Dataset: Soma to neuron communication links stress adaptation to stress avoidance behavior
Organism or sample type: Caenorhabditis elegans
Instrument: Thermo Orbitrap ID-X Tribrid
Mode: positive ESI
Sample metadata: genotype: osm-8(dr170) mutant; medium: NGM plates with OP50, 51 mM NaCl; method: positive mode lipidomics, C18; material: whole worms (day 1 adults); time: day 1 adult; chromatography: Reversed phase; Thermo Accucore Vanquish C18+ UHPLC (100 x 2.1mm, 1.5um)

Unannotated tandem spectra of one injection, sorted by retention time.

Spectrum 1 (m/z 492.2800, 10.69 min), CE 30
top, 60-100%: 102.1276, 58.0595, 88.1119, 251.9609, 236.2553.

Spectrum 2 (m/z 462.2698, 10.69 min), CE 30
top, 60-100%: 88.1117, 51.9324, 196.8357, 419.9396, 102.9949, 93.1258, 52.0656, 179.1347, 266.0186.

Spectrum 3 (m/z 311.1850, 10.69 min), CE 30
top, 60-100%: 82.2776, 146.1883, 123.0801, 74.8316.

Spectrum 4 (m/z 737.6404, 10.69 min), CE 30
top, 60-100%: 184.0733. low, 0-5%: 86.0963.

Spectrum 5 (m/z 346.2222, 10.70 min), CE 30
top, 60-100%: 88.1118, 112.2987, 89.6909, 252.3217, 273.1114, 50.1689, 109.2926, 58.4586.

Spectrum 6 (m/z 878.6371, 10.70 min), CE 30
top, 60-100%: 184.0730. mid, 5-25%: 484.5772, 466.9593, 122.1279.

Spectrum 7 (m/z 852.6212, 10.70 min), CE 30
top, 60-100%: 184.0731. mid, 5-25%: 199.5956.

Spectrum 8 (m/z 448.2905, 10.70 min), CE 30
top, 60-100%: 88.1117. mid, 5-25%: 65.6426, 78.4157, 59.0603, 53.9527, 80.1479.

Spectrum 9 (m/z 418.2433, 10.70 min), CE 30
top, 60-100%: 88.1117. high, 25-60%: 59.0604, 88.8871, 74.0964, 99.0435, 368.8422.

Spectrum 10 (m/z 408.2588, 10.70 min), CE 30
top, 60-100%: 106.9847, 267.8193, 75.9381, 62.9083.

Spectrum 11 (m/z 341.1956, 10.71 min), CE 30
top, 60-100%: 51.5651, 115.0743, 280.9209, 51.0897, 246.9254.

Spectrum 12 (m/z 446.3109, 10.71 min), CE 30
top, 60-100%: 88.1118. high, 25-60%: 59.0606, 285.0219, 53.0211, 384.6986.

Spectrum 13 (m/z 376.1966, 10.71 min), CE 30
top, 60-100%: 88.1121. high, 25-60%: 59.0601, 193.0349, 90.0909.

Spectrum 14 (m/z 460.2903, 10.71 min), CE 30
top, 60-100%: 159.0650, 88.1118, 383.3189. high, 25-60%: 69.0507, 59.0602, 331.1069, 304.1582, 119.0852, 56.0192, 109.1433.

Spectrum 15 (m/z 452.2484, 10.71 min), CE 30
top, 60-100%: 58.7549, 194.3659, 133.0863, 199.7844, 199.4256, 125.6482, 53.0925.

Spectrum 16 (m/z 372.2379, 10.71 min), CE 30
top, 60-100%: 88.1120. high, 25-60%: 134.8405, 176.9215, 194.0529.

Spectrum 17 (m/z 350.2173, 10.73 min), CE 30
top, 60-100%: 127.6543, 90.9067, 123.1058.

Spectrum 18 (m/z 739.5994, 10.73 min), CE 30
top, 60-100%: 184.0732. mid, 5-25%: 185.0765. low, 0-5%: 86.0962, 599.5023.

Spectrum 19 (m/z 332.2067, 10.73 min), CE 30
top, 60-100%: 88.1119, 169.0870, 55.9326, 147.1739.

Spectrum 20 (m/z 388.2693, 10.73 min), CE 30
top, 60-100%: 88.1121. mid, 5-25%: 59.0601, 143.8865, 56.9167.

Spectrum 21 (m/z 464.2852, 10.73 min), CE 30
top, 60-100%: 74.0964. high, 25-60%: 377.8672, 152.8117, 386.9861, 116.0989.

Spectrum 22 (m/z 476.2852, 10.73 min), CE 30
top, 60-100%: 88.1118, 59.0600, 188.0757, 260.8158.

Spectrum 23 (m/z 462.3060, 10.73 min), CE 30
top, 60-100%: 88.1119. high, 25-60%: 102.1277, 52.9255, 129.1608, 178.8433, 153.9373.

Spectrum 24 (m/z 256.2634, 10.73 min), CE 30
top, 60-100%: 256.2632. mid, 5-25%: 59.0944, 141.0078, 101.2192, 87.2881, 62.3864, 171.2827.

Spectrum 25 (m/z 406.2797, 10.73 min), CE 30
top, 60-100%: 88.1119. high, 25-60%: 144.3427, 98.7062, 158.7657, 93.1022.

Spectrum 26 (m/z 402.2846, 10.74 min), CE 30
top, 60-100%: 88.1122. high, 25-60%: 102.1264, 145.2757, 97.5311, 74.7787, 91.1464, 59.2876, 56.2119, 59.8990.

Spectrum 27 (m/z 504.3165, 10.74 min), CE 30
top, 60-100%: 88.1120. high, 25-60%: 59.0605, 102.1272, 99.0445, 311.0234.

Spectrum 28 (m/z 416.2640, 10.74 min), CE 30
top, 60-100%: 88.1121. high, 25-60%: 267.2994, 315.8311, 105.1215.

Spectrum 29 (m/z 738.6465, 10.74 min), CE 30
top, 60-100%: 184.0734. low, 0-5%: 86.0963.

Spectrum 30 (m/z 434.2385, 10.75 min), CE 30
top, 60-100%: 88.1120. high, 25-60%: 74.0962, 59.0604, 399.2790.

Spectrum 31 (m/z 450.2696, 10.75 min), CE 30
top, 60-100%: 88.1118, 190.0034. high, 25-60%: 307.1866, 378.3749, 91.8711.

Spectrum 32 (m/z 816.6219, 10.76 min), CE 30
top, 60-100%: 184.0731. mid, 5-25%: 633.4869, 758.5630, 146.9813. low, 0-5%: 91.1054, 282.3226, 319.3524, 597.2544, 116.1063.

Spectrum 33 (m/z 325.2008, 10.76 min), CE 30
top, 60-100%: 170.2757, 136.2425, 62.3521, 98.7274, 102.7710, 74.7217, 60.9437.

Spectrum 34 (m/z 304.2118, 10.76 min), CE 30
top, 60-100%: 82.6618, 197.0616, 94.4422, 175.5620, 69.7812, 82.9814, 66.6242, 70.9835.

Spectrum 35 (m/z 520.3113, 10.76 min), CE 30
top, 60-100%: 88.1120, 97.0649, 99.0437. high, 25-60%: 104.8888, 108.0916.

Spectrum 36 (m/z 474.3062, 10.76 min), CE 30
top, 60-100%: 88.1119. high, 25-60%: 104.7077, 61.5518, 282.6741, 80.4240, 164.5099, 101.2950, 66.5178, 87.3536.

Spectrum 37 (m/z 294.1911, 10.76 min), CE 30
top, 60-100%: 75.4946, 57.1384, 83.0249, 219.9100.

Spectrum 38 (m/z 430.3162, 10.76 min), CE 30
top, 60-100%: 88.1119. high, 25-60%: 59.0604, 399.0678, 216.9264.

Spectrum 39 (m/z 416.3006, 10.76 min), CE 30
top, 60-100%: 88.1120. high, 25-60%: 271.7357, 59.0605, 105.8864.

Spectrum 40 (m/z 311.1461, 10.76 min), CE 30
top, 60-100%: 149.1317, 51.9146, 123.0792, 142.0091, 282.8195, 108.8972, 248.1777, 175.9762, 191.9760, 77.9604.

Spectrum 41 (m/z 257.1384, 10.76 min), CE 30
top, 60-100%: 121.1206, 138.8920, 91.0010.

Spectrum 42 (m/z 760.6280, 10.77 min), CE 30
top, 60-100%: 184.0732. high, 25-60%: 185.0766. mid, 5-25%: 186.0777. low, 0-5%: 577.5640, 701.5527, 86.0963.

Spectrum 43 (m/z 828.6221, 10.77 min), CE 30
top, 60-100%: 184.0731. mid, 5-25%: 770.5580, 373.3830, 111.0344.

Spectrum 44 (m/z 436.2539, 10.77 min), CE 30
top, 60-100%: 149.0230. mid, 5-25%: 167.0340, 304.9843, 123.8853, 344.7585, 291.8442, 74.0960, 89.0904.

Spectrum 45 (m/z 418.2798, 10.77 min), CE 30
top, 60-100%: 88.1124, 97.0647, 119.6131, 59.0602. high, 25-60%: 60.6313, 83.8122, 271.4491, 214.3866, 60.3484, 87.3900.

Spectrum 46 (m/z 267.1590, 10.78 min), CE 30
top, 60-100%: 169.0855.

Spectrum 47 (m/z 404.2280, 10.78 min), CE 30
top, 60-100%: 88.1121. high, 25-60%: 72.3372, 366.5795, 323.7259, 81.4061, 59.0680.

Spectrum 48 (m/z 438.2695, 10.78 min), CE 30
top, 60-100%: 133.0856, 89.0597, 255.9797, 84.9588.

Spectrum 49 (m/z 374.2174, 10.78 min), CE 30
top, 60-100%: 88.1121, 182.8116, 177.1177, 85.0560, 368.2149.

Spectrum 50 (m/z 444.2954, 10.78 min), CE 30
top, 60-100%: 88.1117, 439.4521, 361.6485, 128.2894, 77.3076, 358.2251, 63.2902. high, 25-60%: 76.4964.

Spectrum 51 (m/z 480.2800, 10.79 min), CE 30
top, 60-100%: 357.3754, 150.8347, 177.0436.

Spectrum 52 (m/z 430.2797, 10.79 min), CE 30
top, 60-100%: 88.1122. high, 25-60%: 218.6518, 72.6268, 392.0040, 262.2871.

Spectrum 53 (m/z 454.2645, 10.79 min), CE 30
top, 60-100%: 363.8245, 54.8158, 223.8216.

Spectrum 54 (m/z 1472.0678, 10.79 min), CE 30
top, 60-100%: 184.0730. mid, 5-25%: 1157.0366, 228.2969.

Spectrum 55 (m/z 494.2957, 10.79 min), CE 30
top, 60-100%: 90.5297, 64.0194, 90.1701, 66.3656, 104.5611, 62.5571, 53.4205.

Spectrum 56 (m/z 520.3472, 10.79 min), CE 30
top, 60-100%: 88.1120, 294.5709, 239.9422, 166.5382, 70.8429, 91.3428, 62.1815.

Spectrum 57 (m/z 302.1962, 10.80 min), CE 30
top, 60-100%: 93.9294.

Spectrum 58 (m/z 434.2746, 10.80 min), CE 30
top, 60-100%: 88.1122. high, 25-60%: 59.0602, 218.9685, 99.2720.

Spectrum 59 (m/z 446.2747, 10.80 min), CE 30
top, 60-100%: 88.1119. high, 25-60%: 168.3723, 56.6290, 317.4213.

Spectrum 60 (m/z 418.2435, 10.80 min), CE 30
top, 60-100%: 88.1119, 59.0606, 74.0964, 64.0130, 135.1594. high, 25-60%: 244.1624.

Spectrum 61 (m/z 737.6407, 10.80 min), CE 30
top, 60-100%: 184.0731. low, 0-5%: 184.0518, 86.0965.

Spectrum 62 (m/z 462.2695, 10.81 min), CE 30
top, 60-100%: 88.1117, 97.0650, 151.0419, 80.0997, 289.0324. high, 25-60%: 331.2802.

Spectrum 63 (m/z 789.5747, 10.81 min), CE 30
top, 60-100%: 603.5362. high, 25-60%: 184.0739. mid, 5-25%: 95.0845, 353.7201, 302.1440, 399.3910.

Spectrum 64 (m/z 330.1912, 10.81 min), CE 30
top, 60-100%: 88.1120, 63.8248. high, 25-60%: 95.4815, 71.5068, 56.6443.

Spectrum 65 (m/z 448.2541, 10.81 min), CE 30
top, 60-100%: 88.1119. mid, 5-25%: 287.3540, 64.4081, 61.3554, 79.1884, 200.5019, 150.5285, 166.7288.

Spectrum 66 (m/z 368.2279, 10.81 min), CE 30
top, 60-100%: 98.3788, 88.1116, 156.3918, 331.3268, 165.4058, 200.0230.

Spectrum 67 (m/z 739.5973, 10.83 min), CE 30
top, 60-100%: 184.0730. high, 25-60%: 599.5028. mid, 5-25%: 185.0767, 339.2886. low, 0-5%: 95.0854, 93.0698, 121.1014, 81.0698, 86.0965, 163.1484.

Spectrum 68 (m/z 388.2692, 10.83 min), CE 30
top, 60-100%: 88.1118. mid, 5-25%: 88.1059, 54.9338, 72.0075.

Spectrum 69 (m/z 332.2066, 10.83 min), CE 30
top, 60-100%: 52.3979, 109.7594, 58.7661, 62.5100, 65.5390.

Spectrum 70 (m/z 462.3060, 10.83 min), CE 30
top, 60-100%: 88.1120. high, 25-60%: 295.2846, 241.2174, 232.9201.

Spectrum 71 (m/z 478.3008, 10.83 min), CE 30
top, 60-100%: 88.1120. mid, 5-25%: 59.0601, 97.6429.

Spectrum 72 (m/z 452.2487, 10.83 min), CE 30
top, 60-100%: 88.1119, 133.0857, 408.8316, 60.0128.

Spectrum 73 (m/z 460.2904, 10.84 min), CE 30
top, 60-100%: 159.0653, 119.0853, 88.1117. high, 25-60%: 383.3126.

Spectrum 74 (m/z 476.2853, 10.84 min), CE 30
top, 60-100%: 88.1122, 139.1811, 60.9763, 128.9850.

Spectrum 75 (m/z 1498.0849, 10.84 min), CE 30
top, 60-100%: 184.0732. mid, 5-25%: 758.5806, 171.6009, 207.2091.

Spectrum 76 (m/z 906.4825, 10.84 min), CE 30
top, 60-100%: 119.0853, 350.9463. high, 25-60%: 156.2204, 717.3739.

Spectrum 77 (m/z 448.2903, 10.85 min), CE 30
top, 60-100%: 88.1120. high, 25-60%: 97.0648, 170.7547, 314.7784, 134.5768, 61.2706, 79.8342. mid, 5-25%: 302.4779, 50.5961, 69.5775.

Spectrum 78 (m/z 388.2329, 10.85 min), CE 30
top, 60-100%: 88.1118. mid, 5-25%: 51.7186, 77.4385, 145.2826, 70.1382, 290.2218, 192.3943, 50.0766.

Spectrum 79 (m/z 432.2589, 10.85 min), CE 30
top, 60-100%: 88.1116, 223.8490. high, 25-60%: 185.0848, 158.8429.

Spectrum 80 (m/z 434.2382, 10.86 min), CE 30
top, 60-100%: 88.1118, 89.7324, 90.5054, 97.1483, 104.4534, 56.6757.

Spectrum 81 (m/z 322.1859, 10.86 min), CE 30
top, 60-100%: 125.3602, 182.7966, 249.6349, 119.1103, 86.1953, 69.9827.

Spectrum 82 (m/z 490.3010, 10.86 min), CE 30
top, 60-100%: 88.1115. high, 25-60%: 242.2397, 59.0603, 336.7308.

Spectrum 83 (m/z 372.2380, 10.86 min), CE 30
top, 60-100%: 88.1120. high, 25-60%: 75.9642, 69.9543, 175.3416, 64.4760, 166.3170, 91.6705.

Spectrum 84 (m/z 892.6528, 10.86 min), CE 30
top, 60-100%: 184.0730. mid, 5-25%: 834.6008, 293.7498, 529.0551, 478.5417, 334.7443, 565.3721.

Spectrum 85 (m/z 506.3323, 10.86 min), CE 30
top, 60-100%: 88.1120, 174.0274, 97.0643, 123.0798, 80.0489.

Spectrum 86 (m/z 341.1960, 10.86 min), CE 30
top, 60-100%: 328.3459, 109.1000, 78.0390, 125.8431.

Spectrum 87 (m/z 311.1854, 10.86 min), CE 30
top, 60-100%: 123.0804, 241.8516, 71.0356, 147.2214, 138.3397.

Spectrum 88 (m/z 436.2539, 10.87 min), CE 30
top, 60-100%: 149.0233. mid, 5-25%: 167.0335, 65.4658, 110.6915, 67.3310, 80.7524.

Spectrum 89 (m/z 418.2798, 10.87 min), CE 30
top, 60-100%: 88.1120. high, 25-60%: 128.1662, 67.4650.

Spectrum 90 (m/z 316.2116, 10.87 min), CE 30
top, 60-100%: 316.2149, 112.3948, 50.7535, 79.1117, 74.3937, 50.8242.

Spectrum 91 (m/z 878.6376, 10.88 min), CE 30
top, 60-100%: 184.0731. mid, 5-25%: 820.5865. low, 0-5%: 125.1354, 481.6871, 107.9864.

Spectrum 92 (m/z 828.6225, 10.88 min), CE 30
top, 60-100%: 184.0729. mid, 5-25%: 89.7558, 267.8199.

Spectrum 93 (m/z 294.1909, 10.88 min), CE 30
top, 60-100%: 201.7340, 112.8747, 56.6300, 54.6914.

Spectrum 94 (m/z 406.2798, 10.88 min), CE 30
top, 60-100%: 59.0600, 330.8375, 218.0028, 55.0571, 364.8156.

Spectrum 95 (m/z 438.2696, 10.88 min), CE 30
top, 60-100%: 133.0862, 239.1494. high, 25-60%: 88.8947, 117.8866.

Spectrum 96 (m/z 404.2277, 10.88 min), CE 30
top, 60-100%: 88.1121. high, 25-60%: 91.0211, 57.0694, 201.1472, 50.9832, 369.7107, 97.0641.

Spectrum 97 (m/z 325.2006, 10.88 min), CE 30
top, 60-100%: 123.0802, 115.6785. high, 25-60%: 293.5988, 263.2585.

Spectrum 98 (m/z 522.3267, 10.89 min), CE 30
top, 60-100%: 123.0807, 100.8785, 104.0950, 118.1577.

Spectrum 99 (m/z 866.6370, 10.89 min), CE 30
top, 60-100%: 184.0732. mid, 5-25%: 611.4983, 181.2565.

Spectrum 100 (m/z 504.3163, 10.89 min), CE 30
top, 60-100%: 88.1120. high, 25-60%: 59.0603, 359.0546, 109.1012.

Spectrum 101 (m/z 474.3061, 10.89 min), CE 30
top, 60-100%: 88.1122. high, 25-60%: 138.8361, 160.3642, 123.8190, 201.7801.

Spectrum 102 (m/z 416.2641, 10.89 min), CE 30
top, 60-100%: 88.1121. high, 25-60%: 82.4037, 70.2656, 178.0338, 136.2030, 90.7765.

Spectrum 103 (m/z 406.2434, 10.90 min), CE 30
top, 60-100%: 169.0856, 88.1119, 86.4535. high, 25-60%: 99.5150, 60.5763.

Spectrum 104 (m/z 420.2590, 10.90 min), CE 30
top, 60-100%: 97.0644, 381.3493. high, 25-60%: 375.7035, 125.0219.

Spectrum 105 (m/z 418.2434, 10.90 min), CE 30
top, 60-100%: 88.1121. high, 25-60%: 77.8510, 93.1781, 177.6977, 111.4596, 153.5873, 74.4579, 83.3107, 270.5492.

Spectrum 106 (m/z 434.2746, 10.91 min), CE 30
top, 60-100%: 88.1122. high, 25-60%: 195.7161, 70.4055, 62.4288, 206.8350, 99.0436.

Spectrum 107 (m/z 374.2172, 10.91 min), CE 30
top, 60-100%: 88.1121. high, 25-60%: 109.0649, 176.0172, 157.8789.

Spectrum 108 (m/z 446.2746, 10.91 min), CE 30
top, 60-100%: 88.1121. high, 25-60%: 102.1278, 91.0043, 111.0068, 117.0505.

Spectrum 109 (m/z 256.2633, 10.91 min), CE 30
top, 60-100%: 256.2634. mid, 5-25%: 86.4606, 81.2498, 54.1331, 140.7293, 68.2054, 92.9461, 249.5024.

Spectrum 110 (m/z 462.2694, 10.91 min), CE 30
top, 60-100%: 88.1120. high, 25-60%: 102.1272, 97.0644, 296.7153, 173.1392.

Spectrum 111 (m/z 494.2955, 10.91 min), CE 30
top, 60-100%: 99.0441, 70.9797, 100.8589, 130.9595, 88.1120.

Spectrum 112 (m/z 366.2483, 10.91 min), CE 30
top, 60-100%: 88.7312, 169.1534.

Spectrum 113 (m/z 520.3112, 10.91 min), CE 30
top, 60-100%: 88.1124, 102.1281. high, 25-60%: 80.5569, 92.4661, 189.5956.

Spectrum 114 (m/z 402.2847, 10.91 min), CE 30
top, 60-100%: 102.1275, 88.1122. high, 25-60%: 243.8738, 297.0460.

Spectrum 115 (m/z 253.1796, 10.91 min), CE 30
top, 60-100%: 208.2806, 161.8526, 156.0829, 55.6076.

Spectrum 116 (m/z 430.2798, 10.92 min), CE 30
top, 60-100%: 88.1119. high, 25-60%: 81.9074, 99.0526, 169.8375, 363.7911, 102.1274.

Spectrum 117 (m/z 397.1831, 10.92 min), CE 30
top, 60-100%: 122.4375, 148.5232, 61.4803, 100.8508, 89.7901.

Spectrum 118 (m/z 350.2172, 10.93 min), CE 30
top, 60-100%: 97.0650, 318.0594, 248.9697, 238.8375, 275.3416, 53.9075.
